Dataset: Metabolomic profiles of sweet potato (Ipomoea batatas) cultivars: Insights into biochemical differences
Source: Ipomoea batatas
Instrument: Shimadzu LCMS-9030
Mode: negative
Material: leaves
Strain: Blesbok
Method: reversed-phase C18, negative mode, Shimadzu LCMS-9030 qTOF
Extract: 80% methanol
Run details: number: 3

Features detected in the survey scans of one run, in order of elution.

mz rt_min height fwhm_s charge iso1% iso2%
575.253 4.64 1.0e3 4 - - -
781.348 4.64 9.9e2 5 - - -
583.278 4.64 9.1e2 2 - - -
875.415 4.64 1.4e3 7 1 51 -
537.282 4.64 1.3e3 4 - - -
659.233 4.64 1.1e3 4 - - -
319.122 4.64 1.0e3 8 - - -
451.209 4.64 1.7e3 8 - - -
195.139 4.64 1.5e3 5 - - -
354.087 4.64 9.7e2 3 - - -
592.250 4.65 2.7e3 5 1 37 -
669.256 4.65 1.9e3 16 - - -
710.240 4.65 1.1e3 2 - - -
888.418 4.65 1.6e3 3 - - -
597.245 4.65 1.2e3 3 - - -
770.259 4.65 1.2e3 5 - - -
720.265 4.65 1.5e3 4 1 68 -
183.139 4.65 1.4e3 5 - - -
483.201 4.65 1.1e3 3 1 51 -
890.430 4.65 9.6e2 5 - - -
887.413 4.65 8.9e2 4 - - -
428.176 4.66 2.2e3 6 - - -
493.226 4.66 1.7e3 4 - - -
567.305 4.66 1.0e3 4 - - -
579.260 4.66 2.5e3 3 1 22 -
647.236 4.66 1.2e3 3 - - -
711.347 4.66 1.2e3 6 - - -
657.219 4.67 1.4e3 5 - - -
659.273 4.67 1.1e3 7 - - -
719.259 4.67 1.2e3 6 - - -
564.337 4.68 1.6e3 2 - - -
519.393 4.69 9.4e2 1 - - -
576.272 4.70 2.0e3 6 - - -
519.145 4.70 1.8e3 3 - - -
539.277 4.70 1.3e3 9 - - -
873.424 4.70 9.4e2 4 - - -
586.201 4.70 2.6e3 8 - - -
919.442 4.70 1.4e3 5 - - -
743.203 4.70 9.3e2 6 - - -
564.747 4.70 9.2e2 6 - - -
520.368 4.71 1.1e3 3 - - -
757.388 4.71 2.7e3 5 1 46 -
550.239 4.71 2.0e3 6 - - -
646.261 4.71 1.7e3 12 - - -
579.183 4.71 9.6e2 6 - - -
329.234 4.71 2.6e3 8 - - -
599.253 4.71 1.1e3 7 - - -
602.271 4.71 1.0e3 6 - - -
653.185 4.72 1.9e3 9 - - -
645.197 4.72 1.0e3 6 - - -
563.537 4.72 9.4e2 2 - - -
538.265 4.72 1.7e3 4 - - -
723.225 4.72 1.5e3 6 - - -
564.359 4.73 3.0e3 4 1 24 -
520.141 4.73 1.2e3 1 - - -
601.268 4.73 2.2e3 24 - - -
805.309 4.73 9.1e2 10 - - -
661.191 4.73 2.4e3 8 1 42 -
583.279 4.73 1.5e3 3 - - -
543.319 4.73 1.3e3 5 - - -
566.224 4.74 1.8e3 7 - - -
541.208 4.74 1.6e3 8 - - -
480.212 4.74 1.5e3 7 - - -
588.216 4.74 1.5e3 8 1 38 -
741.357 4.75 1.8e3 6 1 42 -
589.324 4.75 1.6e3 4 - - -
563.471 4.75 1.3e3 3 - - -
728.267 4.75 2.9e3 5 1 39 -
560.256 4.75 9.4e2 3 - - -
564.350 4.76 1.7e3 1 - - -
322.203 4.76 1.2e3 5 - - -
731.328 4.76 1.8e3 7 - - -
705.254 4.76 1.0e3 6 1 60 -
481.208 4.76 1.2e3 8 - - -
642.267 4.77 1.3e3 7 - - -
563.347 4.77 1.7e3 2 - - -
608.294 4.77 1.1e3 10 - - -
641.263 4.78 2.4e3 5 - - -
545.298 4.78 2.9e3 11 - - -
493.234 4.78 2.3e3 9 1 34 -
889.431 4.79 1.8e3 5 - - -
597.249 4.79 1.3e3 8 - - -
225.149 4.79 1.0e3 5 - - -
208.142 4.79 9.8e2 5 - - -
251.096 4.79 9.5e2 5 - - -
223.134 4.79 2.8e3 5 1 17 -
495.251 4.79 1.4e3 4 - - -
629.227 4.79 1.1e3 5 - - -
749.218 4.79 1.0e3 5 - - -
546.301 4.79 9.6e2 9 - - -
585.276 4.80 1.0e3 7 - - -
580.262 4.80 1.7e3 10 - - -
571.400 4.81 1.1e3 5 1 42 -
873.426 4.81 1.9e3 6 - - -
543.282 4.81 1.0e3 5 - - -
490.275 4.81 3.3e3 6 1 39 -
515.220 4.81 9.7e2 6 - - -
609.259 4.82 2.1e3 7 - - -
775.354 4.82 2.2e3 6 1 53 53
547.249 4.82 2.1e3 5 - - -
619.263 4.82 1.8e3 5 2 47 -
539.214 4.82 1.3e3 6 - - -
555.243 4.83 1.3e3 5 - - -
545.203 4.83 1.2e3 8 - - -
678.236 4.83 1.0e3 8 1 63 -
547.309 4.83 9.1e2 9 - - -
785.383 4.83 2.3e3 5 1 41 -
480.209 4.83 9.5e2 1 - - -
584.278 4.83 1.4e3 8 - - -
447.260 4.84 3.4e3 6 1 25 -
813.415 4.84 1.2e3 8 1 61 -
584.286 4.85 1.2e3 2 - - -
582.435 4.85 9.2e2 3 - - -
589.326 4.85 1.1e3 4 - - -
239.129 4.86 1.3e3 6 - - -
287.223 4.86 1.4e3 6 - - -
917.428 4.86 1.5e3 6 - - -
599.284 4.86 1.4e3 4 - - -
551.214 4.86 1.3e3 7 - - -
907.397 4.86 9.7e2 6 - - -
513.191 4.87 1.4e3 8 - - -
620.264 4.87 9.0e2 7 - - -
559.247 4.87 3.1e3 6 - - -
915.446 4.88 1.4e3 9 - - -
598.281 4.88 2.8e3 5 - - -
221.155 4.88 1.5e3 5 - - -
321.138 4.89 2.9e3 6 1 21 -
361.164 4.89 2.6e3 5 - - -
538.235 4.89 2.2e3 5 2 61 -
590.291 4.89 1.9e3 12 - - -
606.281 4.89 1.5e3 2 - - -
560.249 4.89 1.2e3 7 - - -
236.105 4.89 2.7e3 4 - - -
749.340 4.90 9.8e2 7 - - -
465.214 4.90 9.6e2 5 - - -
195.139 4.90 9.0e2 6 - - -
539.269 4.90 1.7e3 5 - - -
515.286 4.91 1.3e3 7 - - -
223.110 4.92 1.2e3 8 - - -
604.257 4.94 2.4e3 2 - - -
663.266 4.94 1.4e3 9 1 57 -
311.187 4.96 9.8e2 6 - - -
602.287 4.97 1.3e3 6 - - -
417.194 4.97 9.9e2 7 - - -
553.228 4.99 2.4e3 6 1 30 -
583.217 4.99 2.1e3 5 - - -
604.282 4.99 9.9e2 2 - - -
509.239 5.00 1.4e3 6 - - -
194.082 5.00 1.2e3 6 - - -
673.284 5.00 1.7e3 5 - - -
309.207 5.01 1.9e3 6 - - -
621.215 5.01 1.2e3 5 - - -
813.415 5.01 3.1e3 6 - - -
727.242 5.01 1.4e3 6 - - -
448.267 5.01 1.3e3 6 - - -
841.410 5.01 1.1e3 5 - - -
487.379 5.02 1.5e3 2 - - -
479.200 5.02 1.3e3 5 - - -
607.303 5.02 1.2e3 5 - - -
447.260 5.02 3.5e3 6 - - -
651.294 5.02 2.2e3 5 - - -
741.393 5.03 8.9e2 5 - - -
689.339 5.04 9.2e2 11 - - -
814.418 5.04 1.5e3 5 - - -
466.191 5.05 2.0e3 6 1 35 -
727.333 5.06 2.9e3 10 - - -
739.369 5.06 9.9e2 12 - - -
429.250 5.06 1.9e3 11 - - -
595.304 5.06 1.8e3 5 1 56 -
435.216 5.06 1.8e3 9 - - -
805.350 5.06 1.0e3 9 - - -
446.249 5.07 1.8e3 6 - - -
289.181 5.07 1.9e3 6 - - -
691.356 5.08 3.2e3 11 1 41 15
728.336 5.08 1.3e3 9 - - -
729.332 5.08 1.2e3 6 1 37 -
307.192 5.08 2.9e3 5 1 22 -
519.251 5.08 1.1e3 4 - - -
551.277 5.12 1.6e3 7 1 41 -
585.260 5.13 1.9e3 5 - - -
841.410 5.13 1.2e3 5 - - -
581.279 5.14 9.6e2 3 - - -
566.249 5.14 1.1e3 5 - - -
419.220 5.15 9.4e2 12 - - -
586.264 5.15 9.0e2 4 - - -
377.196 5.17 1.0e3 4 - - -
523.291 5.17 2.0e3 5 1 31 -
251.166 5.17 1.0e3 7 - - -
377.199 5.17 9.8e2 1 - - -
449.175 5.17 1.1e3 5 - - -
859.420 5.18 1.2e3 6 - - -
698.370 5.19 3.5e3 6 - - -
699.373 5.20 1.2e3 5 - - -
741.393 5.21 1.5e3 7 1 44 -
765.355 5.22 1.1e3 6 - - -
593.131 5.23 2.8e3 6 - - -
594.135 5.24 1.2e3 5 - - -
573.292 5.27 1.5e3 12 - - -
603.283 5.29 2.0e3 6 1 41 -
549.105 5.29 3.0e3 6 1 34 -
